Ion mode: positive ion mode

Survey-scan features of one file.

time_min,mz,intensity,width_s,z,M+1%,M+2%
16.39,436.386,1.5e1,5,-,-,-
16.40,674.654,5.9e1,22,-,-,-
16.40,609.599,5.3e1,8,-,-,-
16.40,690.680,4.8e1,10,-,-,-
16.40,611.627,4.0e1,8,-,-,-
16.40,601.541,3.2e1,4,-,-,-
16.40,541.542,3.1e1,4,-,-,-
16.40,129.987,2.5e1,2,-,-,-
16.40,369.294,1.6e1,3,-,-,-
16.40,105.953,1.4e1,4,-,-,-
16.40,102.126,1.1e1,5,-,-,-
16.41,666.675,5.1e1,12,-,-,-
16.41,567.555,5.0e1,5,-,-,-
16.41,561.517,3.8e1,11,-,-,-
16.41,397.293,3.6e1,5,-,-,-
16.41,362.932,3.5e1,4,-,-,-
16.41,492.454,3.2e1,5,-,-,-
16.41,182.968,2.4e1,6,-,-,-
16.41,186.979,1.8e1,4,-,-,-
16.41,628.585,5.4e1,8,-,-,-
16.41,553.551,5.0e1,14,-,-,-
16.41,520.483,5.0e1,9,-,-,-
16.41,572.516,4.3e1,4,-,-,-
16.41,535.502,4.0e1,10,-,-,-
16.41,528.552,3.2e1,6,-,-,-
16.41,689.669,3.1e1,4,-,-,-
16.41,837.592,3.0e1,4,-,-,-
16.41,421.314,2.0e1,4,-,-,-
16.41,712.661,1.9e1,4,-,-,-
16.42,718.726,4.2e1,10,1,34,-
16.42,139.987,3.0e1,6,-,-,-
16.43,611.610,3.1e1,5,-,-,-
16.43,706.725,2.7e1,5,-,-,-
16.43,486.501,1.9e1,4,-,-,-
16.43,457.327,1.7e1,5,-,-,-
16.43,186.144,1.7e1,6,-,-,-
16.43,171.152,1.5e1,3,-,-,-
16.44,678.689,5.2e1,9,-,-,-
16.44,565.554,5.0e1,6,-,-,-
16.44,413.275,4.7e1,3,-,-,-
16.44,532.486,4.7e1,7,-,-,-
16.44,625.639,3.8e1,8,-,-,-
16.44,399.306,3.6e1,4,-,-,-
16.44,544.494,3.1e1,6,-,-,-
16.44,744.693,2.7e1,5,-,-,-
16.44,140.993,2.4e1,9,-,-,-
16.44,355.277,2.3e1,14,-,-,-
16.44,157.084,1.5e1,8,-,-,-
16.45,534.493,5.5e1,4,-,-,-
16.45,793.569,5.0e1,3,1,36,-
16.45,146.982,4.6e1,8,-,-,-
16.45,692.696,3.8e1,5,-,-,-
16.45,149.928,1.5e1,3,-,-,-
16.46,614.555,5.6e1,11,-,-,-
16.46,539.537,4.1e1,2,-,-,-
16.46,679.683,3.3e1,7,-,-,-
16.46,527.534,2.9e1,3,-,-,-
16.46,694.705,2.4e1,5,-,-,-
16.46,581.574,5.3e1,5,-,-,-
16.46,642.591,5.3e1,3,-,-,-
16.46,637.649,4.0e1,4,-,-,-
16.46,617.585,3.8e1,9,-,-,-
16.46,659.620,3.5e1,5,-,-,-
16.46,500.509,2.5e1,6,-,-,-
16.46,681.718,1.9e1,3,-,-,-
16.46,147.939,1.9e1,4,-,-,-
16.46,531.475,1.7e1,3,-,-,-
16.46,802.799,1.5e1,7,-,-,-
16.46,729.715,1.2e1,4,-,-,-
16.47,567.564,6.4e1,23,-,-,-
16.47,577.547,5.9e1,8,-,-,-
16.47,579.572,5.5e1,5,-,-,-
16.47,537.521,4.5e1,4,-,-,-
16.47,484.481,3.4e1,6,-,-,-
16.47,671.634,2.5e1,5,-,-,-
16.47,683.630,2.2e1,7,-,-,-
16.47,693.705,2.1e1,4,-,-,-
16.47,493.451,1.9e1,2,-,-,-
16.48,623.632,4.4e1,16,-,-,-
16.48,498.503,4.1e1,7,-,-,-
16.48,704.707,3.1e1,5,-,-,-
16.48,103.955,2.9e1,11,-,-,-
16.48,612.527,2.4e1,4,-,-,-
16.48,383.288,2.3e1,7,-,-,-
16.48,712.669,2.2e1,5,-,-,-
16.49,631.591,4.8e1,7,-,-,-
16.49,566.888,3.7e1,6,-,-,-
16.49,626.556,2.9e1,3,1,60,-
16.49,691.681,2.4e1,11,-,-,-
16.49,509.476,2.3e1,5,-,-,-
16.49,734.742,2.1e1,5,-,-,-
16.49,105.955,1.9e1,15,-,-,-
16.49,456.451,1.1e1,3,-,-,-
16.50,658.617,6.2e1,11,-,-,-
16.50,581.586,5.9e1,4,-,-,-
16.50,637.634,4.9e1,12,-,-,-
16.50,649.639,4.5e1,6,-,-,-
16.50,749.537,4.1e1,4,-,-,-
16.50,513.517,2.2e1,7,-,-,-
16.51,644.610,5.9e1,7,-,-,-
16.51,619.599,5.3e1,10,-,-,-
16.51,583.595,4.2e1,6,-,-,-
16.51,498.897,3.6e1,7,-,-,-
16.51,549.508,3.5e1,9,-,-,-
16.51,670.618,3.4e1,8,-,-,-
16.51,511.501,3.0e1,13,-,-,-
16.51,480.449,2.6e1,4,-,-,-
16.51,483.473,1.8e1,10,-,-,-
16.51,726.688,1.6e1,4,-,-,-
16.52,595.599,6.2e1,6,-,-,-
16.52,624.643,6.1e1,3,-,-,-
16.52,664.670,5.6e1,10,-,-,-
16.52,633.606,4.1e1,4,-,-,-
16.52,129.987,3.9e1,6,-,-,-
16.52,705.505,3.8e1,4,-,-,-
16.52,486.508,2.2e1,9,-,-,-
16.52,560.516,6.1e1,26,-,-,-
16.52,534.501,5.9e1,6,-,-,-
16.52,535.493,3.6e1,12,-,-,-
16.52,716.686,3.2e1,5,-,-,-
16.52,714.685,3.1e1,11,-,-,-
16.52,492.456,3.0e1,11,-,-,-
16.52,653.676,2.1e1,4,-,-,-
16.52,297.242,1.6e1,4,-,-,-
16.53,537.510,4.6e1,2,-,-,-
16.53,600.553,4.3e1,4,-,-,-
16.53,603.554,3.9e1,5,-,-,-
16.53,577.552,3.8e1,5,-,-,-
16.53,338.340,3.5e1,7,-,-,-
16.53,673.638,2.8e1,5,-,-,-
16.53,706.719,2.5e1,5,-,-,-
16.53,401.937,2.3e1,14,-,-,-
16.53,147.934,1.9e1,6,-,-,-
16.54,605.579,6.4e1,8,-,-,-
16.54,690.686,4.5e1,7,1,58,-
16.54,508.487,4.4e1,4,-,-,-
16.54,527.530,2.9e1,4,-,-,-
16.54,341.267,2.6e1,16,-,-,-
16.54,724.696,1.9e1,2,-,-,-
16.55,583.588,5.0e1,4,-,-,-
16.55,661.480,4.7e1,3,-,-,-
16.55,678.668,4.1e1,4,-,-,-
16.55,628.575,3.9e1,4,-,-,-
16.55,115.085,3.7e1,12,-,-,-
16.55,441.342,3.2e1,6,-,-,-
16.55,718.719,3.2e1,6,-,-,-
16.55,518.463,2.9e1,13,-,-,-
16.55,143.962,2.2e1,6,-,-,-
16.55,357.258,1.5e1,5,-,-,-
16.55,605.890,1.4e1,4,-,-,-
16.56,548.511,6.6e1,5,-,-,-
16.56,593.574,5.5e1,4,-,-,-
16.56,645.609,3.8e1,2,-,-,-
16.56,651.669,3.3e1,6,-,-,-
16.56,704.691,3.2e1,2,-,-,-
16.56,732.739,2.8e1,5,-,-,-
16.56,729.694,2.1e1,2,-,-,-
16.56,401.285,1.5e1,4,-,-,-
16.57,672.641,5.2e1,8,-,-,-
16.57,702.688,3.6e1,4,-,-,-
16.57,495.470,2.1e1,11,-,-,-
16.57,563.523,3.3e1,4,-,-,-
16.57,639.646,2.9e1,4,-,-,-
16.57,557.477,2.9e1,4,-,-,-
16.57,698.641,2.7e1,7,-,-,-
16.57,492.447,2.3e1,4,-,-,-
16.58,624.631,6.1e1,5,-,-,-
16.58,652.673,5.4e1,5,-,-,-
16.58,565.546,5.4e1,14,-,-,-
16.58,633.613,4.4e1,4,-,-,-
16.58,649.640,4.2e1,6,-,-,-
16.58,551.534,3.5e1,3,-,-,-
16.58,624.204,3.5e1,4,-,-,-
16.58,634.871,2.9e1,14,-,-,-
16.58,527.539,2.4e1,4,-,-,-
16.58,615.134,2.2e1,6,-,-,-
16.58,385.279,1.7e1,4,-,-,-
16.58,499.518,1.7e1,4,-,-,-
16.58,541.419,1.5e1,5,-,-,-
16.59,524.518,6.3e1,5,-,-,-
16.59,597.609,4.6e1,8,-,-,-
16.59,146.985,4.5e1,2,-,-,-
16.59,443.333,4.0e1,8,-,-,-
16.59,129.991,3.6e1,5,-,-,-
16.59,700.683,3.3e1,5,-,-,-
16.59,625.206,2.9e1,4,-,-,-
16.59,533.483,2.7e1,7,-,-,-
16.59,186.144,1.6e1,7,-,-,-
16.60,630.587,6.4e1,11,-,-,-
16.60,586.526,4.4e1,4,-,-,-
16.60,686.654,4.2e1,8,-,-,-
16.60,661.648,3.4e1,6,-,-,-
16.60,438.393,2.0e1,3,-,-,-
16.60,357.267,1.9e1,4,-,-,-
16.61,658.623,6.1e1,10,-,-,-
16.61,602.557,6.1e1,7,-,-,-
16.61,607.589,6.1e1,6,-,-,-
16.61,678.685,5.0e1,6,-,-,-
16.61,520.482,4.6e1,2,-,-,-
16.61,656.619,4.1e1,3,-,-,-
16.61,677.669,2.9e1,8,-,-,-
16.61,466.428,2.5e1,6,-,-,-
16.61,500.513,2.2e1,7,-,-,-
16.61,703.704,2.2e1,4,-,-,-
16.61,184.981,2.0e1,4,-,-,-
16.61,505.436,1.5e1,4,-,-,-
16.61,537.907,1.5e1,6,-,-,-
16.61,124.087,1.2e1,5,-,-,-
16.61,171.148,1.1e1,6,-,-,-
16.62,523.489,3.0e1,4,-,-,-
16.63,690.694,4.5e1,6,-,-,-
16.63,572.516,4.3e1,7,-,-,-
16.63,353.304,3.2e1,3,-,-,-
16.63,498.502,3.2e1,4,-,-,-
16.63,486.491,2.1e1,4,-,-,-
16.63,498.901,4.5e1,11,-,-,-
16.63,670.612,3.5e1,5,-,-,-
16.63,700.671,3.4e1,5,-,-,-
16.63,556.583,3.2e1,3,-,-,-
16.63,679.690,3.2e1,7,-,-,-
16.63,730.707,2.3e1,5,-,-,-
16.64,605.586,5.0e1,5,-,-,-
16.64,577.558,4.2e1,9,-,-,-
16.64,485.371,4.1e1,4,-,-,-
16.64,645.614,3.3e1,4,-,-,-
16.64,103.958,3.2e1,6,-,-,-
16.64,615.567,3.2e1,4,-,-,-
16.64,129.986,3.2e1,5,-,-,-
16.64,399.306,3.1e1,4,-,-,-
16.64,659.615,2.9e1,3,-,-,-
16.64,706.731,2.6e1,7,-,-,-
16.64,611.504,1.5e1,10,-,-,-
16.65,551.528,3.9e1,8,-,-,-
16.65,611.629,3.4e1,7,-,-,-
16.65,841.771,1.2e1,4,-,-,-
16.66,553.547,5.1e1,7,-,-,-
16.66,397.321,4.5e1,7,-,-,-
16.66,680.700,3.0e1,3,-,-,-
16.66,770.839,2.1e1,7,-,-,-
16.66,701.670,1.9e1,3,-,-,-
16.67,579.563,5.5e1,11,-,-,-
16.67,692.695,4.5e1,11,-,-,-
16.67,525.512,3.7e1,14,-,-,-
16.67,675.651,3.0e1,7,-,-,-
16.67,587.522,3.0e1,7,-,-,-
16.67,573.504,2.7e1,5,-,-,-
16.67,533.476,2.6e1,5,-,-,-
16.67,503.412,2.2e1,4,-,-,-
16.68,429.243,4.7e1,4,-,-,-
16.68,520.475,4.5e1,4,-,-,-
16.68,626.563,3.9e1,5,-,-,-
16.68,146.983,3.7e1,10,-,-,-
16.68,167.032,3.6e1,2,-,-,-
16.68,558.486,3.2e1,6,-,-,-
16.68,509.478,2.7e1,4,-,-,-
16.68,702.861,2.0e1,4,-,-,-
16.68,480.447,1.8e1,5,-,-,-
16.68,571.593,1.8e1,4,-,-,-
16.68,102.127,1.2e1,3,-,-,-
16.68,401.289,1.0e1,4,-,-,-
16.68,623.628,5.5e1,8,-,-,-
16.68,534.496,5.5e1,18,-,-,-
16.68,694.709,3.0e1,7,-,-,-
16.68,741.883,1.7e1,3,-,-,-
16.68,383.288,1.5e1,6,-,-,-
16.69,537.503,3.0e1,5,-,-,-
16.69,570.480,2.5e1,3,-,-,-
16.69,537.907,2.3e1,5,-,-,-
16.69,726.686,2.2e1,4,-,-,-
16.69,456.444,1.1e1,3,-,-,-
16.70,783.568,5.2e1,5,-,-,-
16.70,546.500,4.9e1,21,-,-,-
16.70,688.665,4.7e1,7,-,-,-
16.70,496.482,4.6e1,10,-,-,-
16.70,706.718,2.7e1,5,-,-,-
16.70,527.545,2.3e1,5,-,-,-
16.70,663.474,2.3e1,11,-,-,-
16.70,147.930,1.6e1,9,-,-,-
16.70,170.096,1.5e1,7,-,-,-
16.71,676.668,5.8e1,20,-,-,-
16.71,659.627,3.9e1,4,-,-,-
16.71,561.504,3.6e1,14,-,-,-
16.71,691.674,3.4e1,3,-,-,-
16.71,542.556,2.8e1,4,-,-,-
16.71,671.634,2.7e1,6,-,-,-
16.71,619.424,2.1e1,5,-,-,-
16.71,742.708,1.9e1,4,-,-,-
16.71,605.893,1.4e1,4,-,-,-
16.72,619.600,4.4e1,4,-,-,-
16.72,129.987,3.9e1,3,-,-,-
16.72,570.593,3.5e1,4,-,-,-
16.72,545.486,2.7e1,3,-,-,-
16.73,574.525,6.4e1,4,-,-,-
16.73,567.573,4.6e1,4,-,-,-
16.73,637.646,4.1e1,5,-,-,-
16.73,665.678,3.3e1,5,-,-,-
16.74,508.480,4.4e1,8,-,-,-
16.74,703.667,2.7e1,4,-,-,-
16.74,685.432,2.3e1,10,-,-,-
16.74,136.019,1.9e1,27,-,-,-
16.74,508.936,1.4e1,6,-,-,-
16.74,593.574,6.4e1,8,-,-,-
16.74,512.510,5.2e1,7,-,-,-
16.74,579.571,4.9e1,5,-,-,-
16.74,549.510,4.2e1,13,-,-,-
16.74,640.669,2.5e1,4,-,-,-
16.74,504.455,2.5e1,6,-,-,-
16.74,468.453,1.9e1,4,-,-,-
16.75,624.632,6.6e1,4,-,-,-
16.75,598.627,3.0e1,3,-,-,-
16.75,587.535,2.9e1,5,-,-,-
16.75,102.085,2.4e1,5,-,-,-
16.75,707.500,1.5e1,5,-,-,-
16.75,841.797,1.1e1,4,-,-,-
16.76,642.594,4.8e1,9,-,-,-
16.76,614.565,4.4e1,6,-,-,-
16.76,555.548,4.1e1,4,-,-,-
16.76,720.721,3.0e1,6,-,-,-
16.76,704.712,2.8e1,5,-,-,-
16.76,838.822,2.2e1,4,-,-,-
16.76,490.441,2.0e1,4,-,-,-
16.76,543.565,1.7e1,5,-,-,-
16.76,699.665,1.3e1,6,-,-,-
16.77,649.648,4.0e1,4,-,-,-
16.77,661.633,3.7e1,3,-,-,-
16.77,718.719,3.2e1,3,-,-,-
16.77,670.610,3.0e1,5,-,-,-
16.77,730.731,2.2e1,5,-,-,-
16.77,513.514,2.2e1,4,-,-,-
16.78,658.615,5.3e1,3,-,-,-
16.78,617.574,5.3e1,4,-,-,-
16.78,680.687,3.8e1,5,-,-,-
16.78,523.505,3.3e1,6,-,-,-
16.78,476.420,1.5e1,6,-,-,-
16.78,762.787,1.2e1,5,-,-,-
16.79,664.664,6.2e1,14,-,-,-
16.79,674.656,5.1e1,4,-,-,-
16.79,535.497,3.6e1,4,-,-,-
16.79,572.515,3.4e1,10,-,-,-
16.79,547.490,3.2e1,5,-,-,-
16.79,326.877,2.5e1,9,-,-,-
16.79,147.934,2.4e1,8,-,-,-
16.79,519.462,2.1e1,3,-,-,-
16.79,327.244,1.3e1,6,-,-,-
16.79,566.883,4.3e1,6,-,-,-
16.79,498.898,4.0e1,9,-,-,-
16.79,355.276,2.4e1,6,-,-,-
16.79,599.515,2.3e1,5,-,-,-
16.80,624.641,6.1e1,4,-,-,-
16.80,690.689,3.7e1,4,-,-,-
16.80,509.481,3.0e1,7,-,-,-
16.80,506.469,3.0e1,8,-,-,-
16.80,111.016,2.7e1,7,-,-,-
16.80,341.268,2.6e1,8,-,-,-
16.80,401.287,1.4e1,4,-,-,-
16.81,510.498,5.2e1,20,-,-,-
16.81,531.383,3.8e1,6,-,-,-
16.81,542.553,3.2e1,5,-,-,-
16.81,487.360,2.9e1,4,-,-,-
16.81,641.565,2.5e1,5,-,-,-
16.81,514.523,2.4e1,3,-,-,-
16.81,470.478,1.6e1,5,-,-,-
16.82,621.610,6.2e1,12,-,-,-
16.82,526.529,6.1e1,25,1,38,-
16.82,565.547,5.3e1,2,-,-,-
16.82,623.633,4.3e1,4,-,-,-
16.82,702.672,4.1e1,10,-,-,-
16.82,718.700,3.1e1,3,-,-,-
16.82,673.639,2.9e1,3,-,-,-
16.82,601.531,2.8e1,5,-,-,-
16.82,466.420,2.4e1,7,-,-,-
16.82,497.493,2.3e1,5,-,-,-
16.82,486.504,2.1e1,7,-,-,-
16.82,752.754,1.3e1,5,-,-,-
16.83,551.532,5.2e1,7,-,-,-
16.83,609.599,5.1e1,4,-,-,-
16.83,692.696,4.7e1,5,-,-,-
16.83,573.509,3.7e1,4,-,-,-
16.83,555.566,3.1e1,3,-,-,-
16.83,685.637,2.9e1,4,-,-,-
16.83,516.442,2.1e1,4,-,-,-
16.84,560.510,6.1e1,7,-,-,-
16.84,589.542,3.7e1,5,-,-,-
16.84,645.617,3.3e1,3,-,-,-
16.84,611.634,3.3e1,5,-,-,-
16.84,521.482,2.7e1,14,-,-,-
16.84,452.416,1.5e1,5,-,-,-
16.85,652.673,5.4e1,4,-,-,-
16.85,539.531,4.2e1,27,-,-,-
16.85,528.549,3.1e1,2,-,-,-
16.85,559.487,3.0e1,5,-,-,-
16.85,679.691,2.5e1,5,-,-,-
16.85,472.482,1.9e1,5,-,-,-
16.85,589.535,4.5e1,6,-,-,-
16.85,545.469,2.6e1,7,-,-,-
16.85,552.178,2.4e1,2,-,-,-
16.86,635.621,4.9e1,8,-,-,-
16.86,603.555,4.2e1,4,-,-,-
16.86,573.494,3.0e1,4,-,-,-
16.87,532.481,4.7e1,4,-,-,-
